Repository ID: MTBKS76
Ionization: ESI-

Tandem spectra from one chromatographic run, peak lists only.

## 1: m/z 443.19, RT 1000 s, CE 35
ProductMz: 161.02 188.96 218.92 220.97 237.16 280.98 287.04 288.85 290.02 292.63 305.91 373.66 374.99 381.04 398.31 398.97 400.05 425.12
Relative: 0.30 0.41 0.72 0.80 1.00 0.68 0.19 0.18 0.28 0.13 0.34 0.39 0.47 0.14 0.19 0.18 0.20 0.33

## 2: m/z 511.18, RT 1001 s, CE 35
ProductMz: 464.98 466.05
Relative: 1.00 0.22

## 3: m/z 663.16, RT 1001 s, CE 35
ProductMz: 441.96 443.09 444.05 511.04 578.60 593.66 594.61 599.24 600.58 601.38 602.30 603.39 615.18 615.87 616.93 618.12 618.88 645.22
Relative: 0.04 0.93 0.03 0.04 0.04 0.07 0.06 0.05 0.19 1.00 0.21 0.07 0.08 0.07 0.19 0.06 0.04 0.04

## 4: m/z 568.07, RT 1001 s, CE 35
ProductMz: 207.03 218.81 303.99 347.94 348.96 479.24 480.94 498.94 500.85 505.01 508.65 520.59 521.27 521.93 522.92 535.75 548.99
Relative: 0.14 0.07 0.18 1.00 0.05 0.03 0.06 0.05 0.44 0.04 0.07 0.08 0.10 0.36 0.15 0.05 0.04

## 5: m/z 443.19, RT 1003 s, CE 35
ProductMz: 143.02 161.03 189.07 218.93 220.65 221.73 237.15 263.16 281.01 287.04 288.97 305.97 353.02 374.87 375.72 396.71 399.71 425.99
Relative: 0.53 0.35 0.15 0.52 1.00 0.27 0.81 0.14 0.32 0.17 0.28 0.18 0.14 0.75 0.22 0.18 0.28 0.21

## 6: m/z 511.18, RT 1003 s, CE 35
ProductMz: 443.10 465.07 466.08
Relative: 0.04 1.00 0.23

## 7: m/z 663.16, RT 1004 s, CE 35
ProductMz: 441.93 443.24 593.09 594.78 600.62 601.34 602.40 603.34 615.23 616.55 617.30 618.34 642.54 644.00
Relative: 0.03 1.00 0.04 0.06 0.08 0.72 0.29 0.04 0.09 0.14 0.19 0.04 0.03 0.03

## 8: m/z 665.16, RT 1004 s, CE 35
ProductMz: 443.21 444.26 445.22 461.03 528.48 580.53 596.90 617.06 617.85 618.74 619.64 632.05 647.31
Relative: 1.00 0.24 0.03 0.03 0.04 0.06 0.05 0.14 0.11 0.29 0.04 0.04 0.05

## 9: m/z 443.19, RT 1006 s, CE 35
ProductMz: 160.92 178.81 189.10 207.07 219.02 219.89 220.87 221.85 222.97 237.11 281.08 374.87 386.91 395.18 397.80 399.12 425.03 427.32
Relative: 0.53 0.23 0.29 0.17 0.98 0.27 0.55 0.17 0.16 1.00 0.34 0.39 0.31 0.14 0.17 0.20 0.16 0.16

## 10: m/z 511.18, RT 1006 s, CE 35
ProductMz: 463.88 465.07 466.05
Relative: 0.04 1.00 0.24

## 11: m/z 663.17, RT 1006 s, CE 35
ProductMz: 441.90 443.11 469.14 526.93 593.50 594.60 595.58 599.35 600.33 601.35 602.29 615.86 616.85 617.64 619.33 643.79 645.07
Relative: 0.04 0.74 0.03 0.04 0.05 0.06 0.04 0.04 0.09 1.00 0.23 0.07 0.36 0.07 0.04 0.05 0.04

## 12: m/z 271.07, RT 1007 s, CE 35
ProductMz: 202.99 204.00 225.02 225.99
Relative: 0.44 0.06 1.00 0.13

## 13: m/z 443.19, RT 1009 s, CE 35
ProductMz: 142.98 161.07 218.94 220.15 220.89 222.89 237.01 286.92 288.78 347.89 373.92 374.86 375.94 395.88 396.90 398.07 398.91 425.01
Relative: 0.21 0.86 0.78 0.52 1.00 0.54 0.38 0.39 0.58 0.20 0.34 1.00 0.24 0.47 0.99 0.41 0.20 0.44

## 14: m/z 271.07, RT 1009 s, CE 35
ProductMz: 203.01 203.99 225.02 226.04
Relative: 0.45 0.05 1.00 0.16

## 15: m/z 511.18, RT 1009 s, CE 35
ProductMz: 442.97 463.00 464.20 465.11 466.05 467.98
Relative: 0.05 0.07 0.12 1.00 0.25 0.04

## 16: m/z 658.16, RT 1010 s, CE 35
ProductMz: 192.90 272.04 385.03 386.11 466.01 529.04 599.35
Relative: 0.05 0.06 0.21 0.03 0.13 0.05 1.00

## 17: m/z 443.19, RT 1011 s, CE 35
ProductMz: 160.91 162.78 189.08 218.97 220.01 221.01 221.90 222.93 236.92 288.95 373.64 374.71 386.92 395.58 396.85 397.88 398.96 424.98
Relative: 0.26 0.15 0.14 0.44 0.18 1.00 0.13 0.19 0.16 0.20 0.14 0.58 0.14 0.22 0.57 0.39 0.38 0.16

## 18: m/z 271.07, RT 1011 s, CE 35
ProductMz: 202.94 203.99 224.96 226.03
Relative: 0.43 0.07 1.00 0.12

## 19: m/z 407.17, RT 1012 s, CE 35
ProductMz: 203.00 338.93 360.82 361.90
Relative: 1.00 0.04 0.16 0.04

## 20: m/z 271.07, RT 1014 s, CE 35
ProductMz: 202.99 204.09 225.00 226.02
Relative: 0.45 0.06 1.00 0.13

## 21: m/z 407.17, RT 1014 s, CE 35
ProductMz: 203.03 338.94 360.88
Relative: 1.00 0.03 0.12

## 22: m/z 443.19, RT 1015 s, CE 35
ProductMz: 160.97 219.02 220.01 220.96 221.93 222.95 238.96 288.89 313.99 347.93 358.82 374.75 375.69 386.86 395.81 396.83 397.80 398.78
Relative: 0.25 0.78 0.16 1.00 0.18 0.18 0.10 0.24 0.10 0.11 0.09 0.55 0.12 0.66 0.17 0.70 0.25 0.48

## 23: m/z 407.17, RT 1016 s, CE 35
ProductMz: 203.04 360.75
Relative: 1.00 0.11

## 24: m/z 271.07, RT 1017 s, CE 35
ProductMz: 203.02 204.10 225.00 226.01
Relative: 0.44 0.06 1.00 0.13

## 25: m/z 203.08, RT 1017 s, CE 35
ProductMz: 116.07 117.05 142.02 159.00 160.10 185.92
Relative: 0.32 0.03 0.18 1.00 0.13 0.10

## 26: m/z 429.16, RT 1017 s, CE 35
ProductMz: 203.01 225.04 225.98 381.81 382.87 383.92 385.04
Relative: 0.25 1.00 0.10 0.03 0.07 0.04 0.03

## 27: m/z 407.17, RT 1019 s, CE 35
ProductMz: 203.02 360.86
Relative: 1.00 0.10

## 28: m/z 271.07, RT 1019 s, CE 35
ProductMz: 203.00 204.05 225.02 226.00
Relative: 0.44 0.05 1.00 0.15

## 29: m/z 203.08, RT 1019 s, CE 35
ProductMz: 116.01 142.02 159.01 160.00 185.97
Relative: 0.34 0.14 1.00 0.12 0.11

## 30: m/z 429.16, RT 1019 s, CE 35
ProductMz: 202.99 204.07 225.02 226.00 381.91 382.87 383.83 385.02
Relative: 0.24 0.05 1.00 0.12 0.03 0.08 0.03 0.06

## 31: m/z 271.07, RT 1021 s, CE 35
ProductMz: 203.03 203.99 224.98 226.01
Relative: 0.43 0.05 1.00 0.13

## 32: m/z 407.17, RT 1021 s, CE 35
ProductMz: 202.97 338.93 360.83
Relative: 1.00 0.03 0.13

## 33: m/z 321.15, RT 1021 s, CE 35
ProductMz: 126.97 127.94 134.06 135.05 149.01 171.08 175.07 244.14 261.08 262.17 262.83 264.96 276.85 287.98 289.05 290.15
Relative: 0.43 0.12 0.07 0.05 0.34 0.42 0.35 0.15 0.73 0.16 0.07 0.04 0.05 0.14 1.00 0.16

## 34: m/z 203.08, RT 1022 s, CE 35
ProductMz: 115.94 116.90 142.00 158.96 159.97 185.94
Relative: 0.33 0.04 0.12 1.00 0.11 0.11

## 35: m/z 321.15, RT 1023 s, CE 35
ProductMz: 127.13 128.07 133.97 135.00 149.03 171.08 171.99 174.94 244.13 261.07 262.02 262.87 264.97 276.80 288.13 289.04 290.11
Relative: 0.44 0.11 0.10 0.04 0.32 0.55 0.03 0.31 0.12 0.68 0.11 0.10 0.06 0.04 0.09 1.00 0.18

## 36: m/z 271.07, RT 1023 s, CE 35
ProductMz: 202.98 204.03 224.99 225.96
Relative: 0.48 0.05 1.00 0.15

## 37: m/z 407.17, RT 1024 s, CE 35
ProductMz: 203.00 241.88 264.97 271.09 304.04 338.88 360.18 360.92 362.06 390.99
Relative: 1.00 0.03 0.04 0.04 0.08 0.07 0.05 0.20 0.03 0.07

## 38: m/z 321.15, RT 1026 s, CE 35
ProductMz: 127.04 128.08 134.01 148.95 150.01 171.02 172.07 175.03 244.02 261.03 262.16 262.91 264.77 276.06 276.92 288.31 289.11 290.08
Relative: 0.45 0.13 0.14 0.32 0.04 0.57 0.04 0.39 0.13 0.73 0.21 0.09 0.06 0.04 0.07 0.15 1.00 0.20

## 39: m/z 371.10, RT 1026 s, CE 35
ProductMz: 162.95 163.96 286.85 324.95 325.94 326.83
Relative: 0.46 0.04 0.05 1.00 0.13 0.04

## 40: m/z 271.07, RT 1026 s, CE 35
ProductMz: 203.03 204.00 225.01 225.98
Relative: 0.44 0.07 1.00 0.12

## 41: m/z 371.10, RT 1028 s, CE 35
ProductMz: 162.99 286.96 324.98 325.97 326.84
Relative: 0.44 0.03 1.00 0.14 0.05

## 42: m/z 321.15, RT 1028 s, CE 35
ProductMz: 127.01 127.93 134.10 148.94 150.09 171.10 171.90 175.05 244.14 261.05 262.22 262.97 264.70 275.95 276.75 287.87 289.01 289.98
Relative: 0.43 0.15 0.12 0.36 0.04 0.54 0.04 0.34 0.18 0.71 0.22 0.23 0.14 0.04 0.07 0.18 1.00 0.19

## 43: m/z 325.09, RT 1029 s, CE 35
ProductMz: 119.03 162.99 164.10
Relative: 0.06 1.00 0.05

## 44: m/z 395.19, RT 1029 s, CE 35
ProductMz: 326.24 326.94 336.88 347.95 349.07 350.20 350.89
Relative: 0.03 0.07 0.07 0.21 1.00 0.11 0.08

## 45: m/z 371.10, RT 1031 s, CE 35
ProductMz: 162.94 164.03 286.84 324.88 325.93 326.80
Relative: 0.37 0.04 0.04 1.00 0.11 0.03

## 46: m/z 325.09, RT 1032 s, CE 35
ProductMz: 119.02 162.96 164.08
Relative: 0.06 1.00 0.07

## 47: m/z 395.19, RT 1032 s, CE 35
ProductMz: 326.62 336.76 338.81 347.87 349.05 350.12 350.84 351.92 377.06
Relative: 0.15 0.09 0.04 0.35 1.00 0.16 0.14 0.03 0.03

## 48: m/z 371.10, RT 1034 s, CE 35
ProductMz: 162.96 286.91 324.97 325.98 326.76
Relative: 0.35 0.06 1.00 0.11 0.06

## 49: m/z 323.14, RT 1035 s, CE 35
ProductMz: 100.99 112.89 118.86 130.86 142.94 160.97 244.13 245.17 255.02 256.01 262.00 264.90 266.75 276.85 278.88 288.04 289.99 303.83
Relative: 0.20 0.22 0.37 0.13 0.39 0.19 1.00 0.14 0.93 0.15 0.10 0.56 0.18 0.12 0.13 0.69 0.25 0.11

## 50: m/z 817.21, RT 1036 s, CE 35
ProductMz: 306.09 430.89 461.22 596.81 598.99 657.05 659.60 679.70 734.89 735.81 747.56 748.82 749.54 758.45 769.27 770.32 771.11 773.34
Relative: 0.07 0.09 0.09 0.09 0.17 0.08 0.11 0.11 0.08 0.08 0.09 0.15 0.14 0.13 0.32 0.52 1.00 0.09

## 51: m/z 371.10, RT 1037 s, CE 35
ProductMz: 163.04 286.75 324.92 326.02 326.91 327.87
Relative: 0.23 0.07 1.00 0.09 0.06 0.04

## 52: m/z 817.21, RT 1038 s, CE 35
ProductMz: 466.27 491.83 570.22 570.86 579.86 599.42 604.79 607.21 704.60 726.14 748.80 755.22 769.35 770.50 771.27 774.28 796.82 799.50
Relative: 0.18 0.12 0.11 0.11 0.19 0.41 0.16 0.11 0.12 0.11 0.16 0.10 0.49 0.66 1.00 0.24 0.13 0.31

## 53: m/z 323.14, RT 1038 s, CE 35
ProductMz: 112.95 119.00 142.90 178.89 218.94 244.00 245.03 255.00 256.19 262.96 263.86 264.76 266.71 276.79 277.93 288.03 289.15 305.02
Relative: 0.10 0.12 0.06 0.06 0.05 0.60 0.10 1.00 0.09 0.09 0.08 0.46 0.10 0.09 0.06 0.35 0.13 0.05

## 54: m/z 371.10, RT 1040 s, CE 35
ProductMz: 162.92 286.82 324.98 325.97 326.81
Relative: 0.13 0.12 1.00 0.08 0.08

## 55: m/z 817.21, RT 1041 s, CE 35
ProductMz: 434.22 441.62 453.03 491.31 599.30 639.78 653.11 665.17 679.55 733.12 735.06 746.78 751.74 757.72 769.81 771.00 781.20 786.13
Relative: 0.05 0.06 0.08 0.07 0.10 0.06 0.06 0.06 0.05 0.06 0.04 0.08 0.04 0.04 0.36 1.00 0.08 0.05

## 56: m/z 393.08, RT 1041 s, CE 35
ProductMz: 162.90 184.96 336.99 346.98 347.96
Relative: 0.03 0.07 0.05 1.00 0.15

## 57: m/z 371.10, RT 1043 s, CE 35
ProductMz: 162.92 286.87 324.95 325.84 326.74
Relative: 0.10 0.12 1.00 0.05 0.13

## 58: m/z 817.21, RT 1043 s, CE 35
ProductMz: 506.42 593.79 599.41 607.92 655.89 704.79 723.94 725.73 726.69 728.95 731.79 747.47 753.45 769.14 770.19 771.19 772.83 793.58
Relative: 0.06 0.07 0.08 0.09 0.06 0.05 0.06 0.07 0.10 0.07 0.05 0.08 0.07 0.15 0.20 1.00 0.13 0.05

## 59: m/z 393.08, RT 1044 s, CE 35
ProductMz: 184.96 324.75 346.96 347.96
Relative: 0.14 0.03 1.00 0.19

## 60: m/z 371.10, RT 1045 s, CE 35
ProductMz: 162.90 286.85 324.97 326.12 326.84 327.89
Relative: 0.07 0.11 1.00 0.09 0.08 0.03
